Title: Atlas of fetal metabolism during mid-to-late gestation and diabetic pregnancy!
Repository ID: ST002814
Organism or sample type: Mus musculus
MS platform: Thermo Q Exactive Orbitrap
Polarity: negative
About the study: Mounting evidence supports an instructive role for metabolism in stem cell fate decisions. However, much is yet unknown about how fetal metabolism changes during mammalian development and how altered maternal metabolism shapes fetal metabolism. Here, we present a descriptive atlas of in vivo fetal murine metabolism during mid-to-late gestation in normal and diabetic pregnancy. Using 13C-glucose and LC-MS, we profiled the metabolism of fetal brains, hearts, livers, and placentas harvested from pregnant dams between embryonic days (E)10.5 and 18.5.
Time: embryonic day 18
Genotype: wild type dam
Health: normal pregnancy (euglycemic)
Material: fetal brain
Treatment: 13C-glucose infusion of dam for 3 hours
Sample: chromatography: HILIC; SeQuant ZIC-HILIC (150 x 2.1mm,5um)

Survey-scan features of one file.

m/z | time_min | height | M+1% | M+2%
406.8999 | 5.97 | 2.2e4 | - | -
118.0676 | 5.97 | 2.2e4 | - | -
616.1877 | 5.97 | 2.2e4 | - | -
215.1021 | 5.97 | 2.1e4 | - | -
421.0760 | 5.97 | 1.9e4 | - | -
401.1542 | 5.97 | 1.9e4 | - | -
317.1099 | 5.97 | 1.8e4 | - | -
237.1328 | 5.97 | 1.7e4 | - | -
382.0323 | 5.97 | 1.7e4 | - | -
241.0926 | 5.97 | 1.6e4 | - | -
162.0390 | 5.97 | 1.6e4 | - | -
401.0924 | 5.97 | 1.3e4 | - | -
201.0862 | 5.97 | 1.3e4 | - | -
373.9696 | 5.97 | 1.2e4 | - | -
252.0645 | 6.02 | 1.4e5 | 21 | 20
282.0829 | 6.02 | 1.0e5 | - | -
239.0021 | 6.02 | 8.4e4 | - | -
399.0943 | 6.02 | 7.3e4 | - | -
334.9896 | 6.02 | 7.2e4 | - | -
135.0334 | 6.02 | 7.0e4 | - | -
135.0101 | 6.02 | 6.8e4 | - | -
351.0720 | 6.02 | 5.0e4 | - | -
135.0696 | 6.02 | 4.8e4 | - | -
135.0324 | 6.02 | 4.8e4 | - | -
586.1755 | 6.02 | 4.7e4 | - | -
167.0113 | 6.02 | 4.7e4 | - | -
163.0382 | 6.02 | 3.9e4 | - | -
135.0468 | 6.02 | 3.8e4 | - | -
602.2389 | 6.02 | 3.4e4 | - | -
178.0528 | 6.02 | 3.4e4 | - | -
229.0465 | 6.02 | 3.3e4 | - | -
277.0849 | 6.02 | 3.3e4 | - | -
332.1333 | 6.02 | 3.0e4 | - | -
333.0103 | 6.02 | 2.9e4 | - | -
238.0056 | 6.02 | 2.9e4 | - | -
370.0670 | 6.02 | 2.8e4 | - | -
135.0492 | 6.02 | 2.6e4 | - | -
217.1176 | 6.02 | 2.6e4 | - | -
152.5328 | 6.02 | 2.5e4 | - | -
220.0810 | 6.02 | 2.4e4 | - | -
236.0225 | 6.02 | 2.1e4 | - | -
232.0924 | 6.02 | 2.1e4 | - | -
376.0628 | 6.02 | 2.0e4 | - | -
181.0610 | 6.02 | 2.0e4 | - | -
158.1250 | 6.02 | 2.0e4 | - | -
427.0838 | 6.02 | 2.0e4 | - | -
166.0600 | 6.02 | 1.9e4 | - | -
333.9932 | 6.02 | 1.9e4 | - | -
313.0024 | 6.02 | 1.4e4 | - | -
132.0284 | 6.07 | 1.7e5 | - | -
211.0377 | 6.07 | 1.0e5 | - | -
273.0272 | 6.07 | 8.8e4 | - | -
326.0709 | 6.07 | 8.1e4 | 20 | -
159.0757 | 6.07 | 5.8e4 | - | -
316.9790 | 6.07 | 5.7e4 | - | -
294.0862 | 6.07 | 5.7e4 | - | -
331.0687 | 6.07 | 4.8e4 | - | -
308.9934 | 6.07 | 4.5e4 | - | -
279.0514 | 6.07 | 3.6e4 | - | -
378.1019 | 6.07 | 3.6e4 | - | -
356.1179 | 6.07 | 3.1e4 | - | -
324.0556 | 6.07 | 3.0e4 | - | -
180.0907 | 6.07 | 2.8e4 | - | -
290.0866 | 6.07 | 2.6e4 | - | -
311.1135 | 6.07 | 1.6e4 | - | -
363.0190 | 6.07 | 1.6e4 | - | -
261.1481 | 6.07 | 1.4e4 | - | -
164.0369 | 6.13 | 1.5e5 | - | -
141.0651 | 6.13 | 7.1e4 | - | -
134.9864 | 6.13 | 4.7e4 | - | -
135.0124 | 6.13 | 3.6e4 | - | -
330.0651 | 6.13 | 3.5e4 | - | -
135.0064 | 6.13 | 3.1e4 | - | -
135.0350 | 6.13 | 2.4e4 | - | -
345.0655 | 6.13 | 1.8e4 | - | -
137.9848 | 6.13 | 1.8e4 | - | -
160.0597 | 6.13 | 1.7e4 | - | -
145.1216 | 6.13 | 1.5e4 | - | -
341.1698 | 6.18 | 1.6e5 | 20 | -
309.0447 | 6.18 | 1.3e5 | 20 | -
245.1128 | 6.18 | 7.6e4 | - | -
363.1518 | 6.18 | 5.7e4 | - | -
356.0637 | 6.18 | 4.1e4 | - | -
339.1904 | 6.18 | 3.9e4 | - | -
361.1234 | 6.18 | 3.8e4 | - | -
552.2564 | 6.18 | 3.2e4 | - | -
159.0393 | 6.18 | 2.5e4 | - | -
479.0761 | 6.18 | 2.3e4 | - | -
175.0231 | 6.18 | 2.2e4 | - | -
411.1387 | 6.18 | 1.6e4 | - | -
248.0784 | 6.18 | 1.5e4 | - | -
154.0603 | 6.18 | 1.4e4 | - | -
291.0638 | 6.18 | 1.4e4 | - | -
169.0853 | 6.18 | 1.3e4 | - | -
347.1079 | 6.23 | 6.8e4 | - | -
120.0648 | 6.23 | 3.4e4 | - | -
238.0490 | 6.23 | 3.1e4 | - | -
362.1006 | 6.23 | 3.0e4 | - | -
290.0598 | 6.23 | 2.9e4 | - | -
151.0383 | 6.23 | 1.8e4 | - | -
